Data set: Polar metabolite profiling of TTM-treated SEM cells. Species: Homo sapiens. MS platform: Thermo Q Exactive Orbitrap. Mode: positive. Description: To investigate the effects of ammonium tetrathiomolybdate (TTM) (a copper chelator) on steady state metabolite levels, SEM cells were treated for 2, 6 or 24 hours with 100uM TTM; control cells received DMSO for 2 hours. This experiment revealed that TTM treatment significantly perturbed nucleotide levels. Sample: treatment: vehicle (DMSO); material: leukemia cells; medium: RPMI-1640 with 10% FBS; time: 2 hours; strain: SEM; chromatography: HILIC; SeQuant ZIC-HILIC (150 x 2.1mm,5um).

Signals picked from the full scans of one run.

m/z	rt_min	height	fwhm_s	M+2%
76.076	5.28	2.1e5	20	-
133.072	5.28	2.0e5	15	-
400.245	5.28	1.8e5	77	-
223.072	5.28	1.8e5	48	-
240.143	5.28	1.8e5	58	-
272.113	5.28	1.8e5	12	-
160.074	5.28	1.7e5	18	-
158.191	5.28	1.7e5	58	-
102.066	5.28	1.5e5	10	-
227.139	5.28	1.5e5	39	-
277.200	5.28	1.3e5	30	-
309.109	5.28	1.1e5	12	-
221.056	5.30	3.4e5	31	-
301.104	5.30	2.8e5	41	-
185.045	5.30	2.3e5	53	-
205.091	5.30	1.9e5	33	-
208.061	5.30	1.6e5	33	-
242.114	5.30	1.6e5	26	-
152.035	5.30	1.5e5	8	-
109.102	5.30	1.4e5	71	-
168.012	5.30	1.2e5	8	-
207.106	5.32	1.7e5	17	-
188.056	5.32	1.6e5	29	-
130.087	5.32	1.4e5	35	-
147.092	5.34	2.5e5	49	-
569.962	5.34	2.1e5	54	-
216.098	5.34	1.6e5	21	-
193.002	5.34	1.5e5	37	-
846.907	5.34	1.4e5	14	-
116.144	5.36	1.8e5	67	-
380.338	5.36	1.8e5	105	-
663.455	5.36	1.3e5	20	-
368.426	5.36	1.3e5	5	-
310.093	5.36	1.3e5	10	-
307.103	5.38	1.9e5	15	-
247.167	5.38	1.5e5	71	-
89.108	5.38	1.4e5	23	-
412.089	5.38	1.4e5	13	-
408.369	5.38	1.4e5	25	-
296.077	5.38	1.3e5	10	-
